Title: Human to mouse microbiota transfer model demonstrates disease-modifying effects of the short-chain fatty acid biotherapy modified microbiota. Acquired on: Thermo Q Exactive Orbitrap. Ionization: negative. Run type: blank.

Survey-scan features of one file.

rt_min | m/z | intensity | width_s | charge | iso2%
0.35 | 107.0361 | 1.9e5 | 4 | - | -
0.64 | 96.9696 | 2.1e5 | 15 | - | -
0.88 | 96.9697 | 2.2e5 | 15 | - | -
1.04 | 106.0410 | 8.1e5 | 6 | - | -
1.12 | 96.9696 | 2.5e5 | 13 | - | -
1.20 | 107.0361 | 1.8e5 | 4 | - | -
1.54 | 96.9697 | 2.3e5 | 19 | - | -
1.64 | 96.9696 | 2.4e5 | 6 | - | -
1.67 | 106.0410 | 2.1e6 | 4 | 1 | -
1.67 | 109.0406 | 3.9e5 | 4 | - | -
1.67 | 107.0362 | 3.5e5 | 4 | - | -
1.67 | 132.0566 | 2.3e5 | 4 | - | -
1.67 | 145.0516 | 2.1e5 | 4 | - | -
1.67 | 163.0621 | 2.0e5 | 4 | - | -
1.67 | 136.0515 | 1.9e5 | 4 | - | -
1.67 | 91.0300 | 1.7e5 | 4 | - | -
1.83 | 96.9696 | 2.3e5 | 14 | - | -
2.07 | 96.9697 | 2.2e5 | 13 | - | -
2.25 | 106.0409 | 8.4e5 | 8 | - | -
2.25 | 107.0361 | 1.9e5 | 4 | - | -
2.94 | 96.9697 | 2.5e5 | 48 | - | -
3.01 | 106.0410 | 1.4e6 | 5 | 1 | -
3.01 | 107.0362 | 2.8e5 | 4 | - | -
3.01 | 109.0406 | 2.6e5 | 6 | - | -
3.10 | 387.1558 | 3.4e5 | 17 | 1 | -
3.10 | 96.9696 | 2.4e5 | 5 | - | -
3.17 | 165.0407 | 2.4e5 | 28 | - | -
3.18 | 239.0590 | 2.3e5 | 14 | - | -
3.31 | 325.1841 | 2.3e5 | 21 | 1 | -
3.32 | 283.2641 | 8.9e6 | 30 | - | -
3.32 | 265.1477 | 4.7e5 | 19 | 1 | -
3.32 | 96.9696 | 2.5e5 | 13 | - | -
3.32 | 311.1686 | 2.4e5 | 21 | - | -
3.35 | 311.0990 | 2.3e5 | 47 | - | -
3.37 | 250.1447 | 1.9e6 | 18 | 1 | 2
3.37 | 96.9696 | 2.4e5 | 4 | - | -
3.39 | 284.2675 | 1.7e6 | 31 | 1 | -
3.39 | 269.2484 | 2.1e5 | 29 | - | -
3.40 | 255.2328 | 1.2e7 | 29 | 1 | 2
3.40 | 239.0684 | 3.8e5 | 12 | - | -
3.50 | 228.2048 | 2.1e5 | 30 | - | -
3.53 | 239.1288 | 2.9e5 | 11 | 1 | -
3.54 | 220.1786 | 3.2e5 | 75 | - | -
3.56 | 299.2015 | 2.8e5 | 22 | - | -
3.57 | 199.1702 | 4.8e6 | 13 | 1 | 1
3.57 | 213.1859 | 3.2e5 | 15 | - | -
3.57 | 236.1054 | 2.1e5 | 70 | 1 | -
3.59 | 236.1737 | 2.4e5 | 71 | 1 | -
3.61 | 106.0410 | 1.5e6 | 6 | 1 | -
3.61 | 107.0361 | 2.5e5 | 6 | - | -
3.67 | 233.1546 | 1.7e5 | 73 | - | -
3.68 | 235.1702 | 1.4e6 | 71 | - | -
3.68 | 185.1546 | 4.2e5 | 16 | 1 | -
3.73 | 171.1389 | 2.4e6 | 13 | 1 | -
3.75 | 96.9696 | 2.4e5 | 11 | - | -
3.78 | 220.1467 | 9.0e5 | 71 | - | -
3.84 | 157.1233 | 1.7e7 | 10 | 1 | -
3.93 | 226.1810 | 2.5e5 | 52 | - | -
3.95 | 96.9697 | 2.4e5 | 7 | - | -
3.96 | 177.0920 | 2.4e5 | 22 | - | -
4.03 | 143.1076 | 1.9e6 | 10 | 1 | -
4.06 | 96.9696 | 2.5e5 | 5 | - | -
4.15 | 96.9696 | 2.4e5 | 6 | - | -
4.18 | 242.1761 | 1.4e6 | 12 | 1 | -
4.25 | 264.1596 | 1.7e5 | 30 | - | -
4.26 | 219.1753 | 1.9e6 | 76 | - | -
4.26 | 205.1596 | 2.0e5 | 73 | - | -
4.31 | 96.9697 | 2.5e5 | 27 | - | -
4.33 | 129.0920 | 6.4e5 | 11 | 1 | -
4.37 | 171.1026 | 5.0e5 | 26 | 1 | -
4.44 | 257.2056 | 3.7e5 | 13 | - | -
4.44 | 228.1604 | 2.6e5 | 10 | 1 | -
4.51 | 106.0410 | 6.2e5 | 8 | 1 | -
4.58 | 154.0873 | 2.0e5 | 10 | - | -
4.59 | 487.3053 | 7.4e5 | 109 | - | -
4.59 | 452.3318 | 5.5e5 | 25 | 1 | -
4.59 | 489.3033 | 2.3e5 | 98 | 1 | -
4.61 | 112.9855 | 4.4e5 | 9 | - | -
4.61 | 157.0869 | 1.7e5 | 13 | - | -
4.63 | 115.0764 | 7.4e5 | 8 | 1 | -
4.63 | 535.2878 | 1.7e5 | 16 | 1 | 43
4.64 | 242.1868 | 1.2e6 | 8 | - | -
4.64 | 298.1898 | 8.2e5 | 5 | 2 | -
4.64 | 214.1448 | 2.4e5 | 6 | 1 | -
4.66 | 597.3865 | 5.1e5 | 5 | 1 | -
4.66 | 90.9712 | 2.4e5 | 6 | - | -
4.67 | 226.1644 | 2.6e5 | 15 | - | -
4.70 | 288.1565 | 1.8e5 | 14 | 1 | -
4.78 | 96.9697 | 2.5e5 | 9 | - | -
4.88 | 242.1868 | 8.9e5 | 8 | - | -
4.88 | 96.9697 | 2.6e5 | 6 | - | -
4.89 | 371.2184 | 3.9e6 | 10 | 1 | 3
4.89 | 185.1056 | 1.2e6 | 10 | 2 | -
4.89 | 115.0764 | 5.5e5 | 12 | 1 | -
4.92 | 262.9073 | 1.9e5 | 77 | - | -
4.94 | 328.8786 | 2.9e5 | 81 | - | -
4.96 | 156.9431 | 3.8e5 | 75 | - | -
4.97 | 90.9713 | 4.2e5 | 32 | - | -
4.97 | 96.9697 | 2.4e5 | 28 | - | -
4.99 | 222.9148 | 3.3e5 | 78 | - | -
4.99 | 227.1677 | 2.9e5 | 24 | - | -
4.99 | 394.8504 | 2.4e5 | 86 | - | -
5.02 | 169.0981 | 4.0e5 | 223 | - | -
5.40 | 90.9713 | 3.7e5 | 12 | - | -
5.42 | 344.8771 | 2.1e5 | 89 | - | -
5.44 | 96.9697 | 2.3e5 | 6 | - | -
5.47 | 90.9713 | 3.4e5 | 27 | - | -
5.53 | 96.9697 | 2.3e5 | 17 | - | -
5.64 | 291.8953 | 2.1e5 | 76 | - | -
5.66 | 500.8178 | 1.8e5 | 124 | - | -
5.71 | 613.3888 | 1.7e5 | 86 | 1 | 13
5.74 | 146.9659 | 5.2e5 | 157 | - | -
5.85 | 106.0410 | 3.1e5 | 4 | - | -
6.13 | 106.0410 | 4.6e5 | 6 | - | -
6.13 | 242.1867 | 1.8e5 | 6 | - | -
6.16 | 112.9855 | 6.6e5 | 42 | - | -
6.21 | 96.9697 | 1.9e5 | 15 | - | -
6.52 | 106.0410 | 9.7e5 | 4 | - | -
6.52 | 109.0406 | 1.7e5 | 4 | - | -
6.52 | 107.0362 | 1.7e5 | 7 | - | -
6.58 | 484.8503 | 2.0e5 | 151 | - | -
6.60 | 400.8675 | 1.3e6 | 155 | 1 | -
6.73 | 367.8815 | 2.8e5 | 117 | - | -
6.75 | 440.8600 | 4.2e5 | 164 | 1 | -
6.76 | 347.8856 | 3.9e5 | 121 | - | -
6.76 | 546.8230 | 1.7e5 | 135 | - | -
6.76 | 824.7245 | 1.7e5 | 122 | - | -
6.80 | 612.7960 | 3.2e5 | 131 | - | -
6.81 | 506.8317 | 3.9e5 | 149 | - | -
6.94 | 108.9961 | 4.0e5 | 97 | - | -
7.30 | 106.0410 | 2.1e6 | 4 | 1 | -
7.30 | 132.0566 | 2.6e5 | 4 | - | -
7.30 | 109.0406 | 2.6e5 | 22 | - | -
7.30 | 145.0517 | 2.4e5 | 4 | - | -
7.30 | 120.0567 | 1.9e5 | 4 | - | -
7.38 | 220.1466 | 1.9e5 | 49 | - | -
7.43 | 235.1213 | 2.1e5 | 36 | - | -
7.51 | 143.1076 | 5.5e5 | 34 | 1 | -
7.51 | 221.1547 | 4.3e5 | 46 | - | -
7.52 | 293.1759 | 1.9e6 | 51 | 1 | -
7.54 | 283.2643 | 1.2e6 | 46 | 1 | -
7.54 | 112.9855 | 5.0e5 | 7 | - | -
7.54 | 199.1702 | 3.1e5 | 39 | - | -
7.55 | 255.2329 | 3.6e6 | 62 | 1 | 2
7.55 | 227.2016 | 1.3e6 | 37 | 1 | -
7.55 | 129.0920 | 4.4e5 | 8 | - | -
7.55 | 137.0243 | 3.8e5 | 8 | - | -
7.55 | 236.1053 | 3.2e5 | 44 | - | -
7.55 | 239.1400 | 2.7e5 | 23 | - | -
7.55 | 221.0819 | 2.4e5 | 34 | 1 | -
7.57 | 114.9362 | 2.5e6 | 10 | 1 | 52
7.57 | 171.1025 | 6.6e5 | 8 | - | -
7.57 | 91.0220 | 5.4e5 | 7 | - | -
7.57 | 145.0516 | 1.8e5 | 8 | - | -
7.57 | 238.1084 | 1.8e5 | 40 | - | -
7.57 | 107.0362 | 1.7e5 | 9 | - | -
7.58 | 181.9916 | 1.4e6 | 6 | 1 | 5
7.58 | 152.0716 | 4.4e5 | 7 | - | -
7.58 | 130.9311 | 4.0e5 | 11 | - | -
7.58 | 132.9293 | 1.9e5 | 10 | - | -
7.60 | 94.9805 | 1.9e6 | 271 | - | -
7.60 | 154.0873 | 1.3e6 | 8 | 1 | -
7.60 | 495.2921 | 2.8e5 | 11 | 1 | -
7.60 | 557.2931 | 1.8e5 | 9 | - | -
7.61 | 473.3104 | 1.2e6 | 10 | 1 | -
7.61 | 110.0246 | 4.2e5 | 8 | - | -
7.61 | 783.4599 | 2.4e5 | 9 | 1 | -
7.61 | 212.8346 | 2.3e5 | 9 | - | -
7.61 | 214.8324 | 2.2e5 | 7 | - | -
7.61 | 185.0818 | 1.8e5 | 10 | - | -
7.61 | 203.8688 | 1.6e5 | 6 | - | -
7.63 | 451.3285 | 2.4e7 | 9 | 1 | 5
7.63 | 225.1607 | 1.7e7 | 7 | 1 | 4
7.63 | 513.3288 | 1.4e7 | 8 | - | -
7.63 | 237.1243 | 3.9e6 | 8 | 1 | 2
7.63 | 385.2341 | 2.3e6 | 7 | 1 | 4
7.63 | 123.9020 | 1.1e6 | 96 | - | -
7.63 | 115.0763 | 1.1e6 | 10 | 1 | -
7.63 | 125.8998 | 8.7e5 | 22 | - | -
7.63 | 761.4787 | 8.5e5 | 8 | 1 | -
7.63 | 527.3445 | 8.3e5 | 7 | 1 | -
7.63 | 699.4778 | 6.9e5 | 8 | 1 | -
7.63 | 171.0662 | 6.2e5 | 8 | 1 | -
7.63 | 753.5125 | 5.7e5 | 6 | 1 | -
7.63 | 288.1563 | 4.6e5 | 8 | - | -
7.63 | 193.0505 | 4.3e5 | 8 | - | -
7.63 | 227.0925 | 2.6e5 | 9 | - | -
7.63 | 845.4584 | 1.8e5 | 8 | 1 | -
7.63 | 213.0769 | 1.7e5 | 5 | - | -
7.63 | 165.0556 | 1.6e5 | 25 | - | -
7.65 | 514.3254 | 1.3e7 | 12 | 1 | 5
7.65 | 739.4973 | 1.0e7 | 8 | 1 | 13
7.65 | 677.4960 | 9.2e6 | 8 | 1 | 10
7.65 | 487.3053 | 4.9e6 | 8 | 1 | 37
7.65 | 298.1897 | 8.4e5 | 5 | 2 | -
7.65 | 261.1374 | 4.7e5 | 7 | 1 | 28
7.65 | 103.0400 | 3.6e5 | 6 | - | -
7.65 | 159.0663 | 2.9e5 | 9 | - | -
7.65 | 242.1760 | 2.8e5 | 5 | - | -
7.65 | 187.0612 | 2.2e5 | 6 | - | -
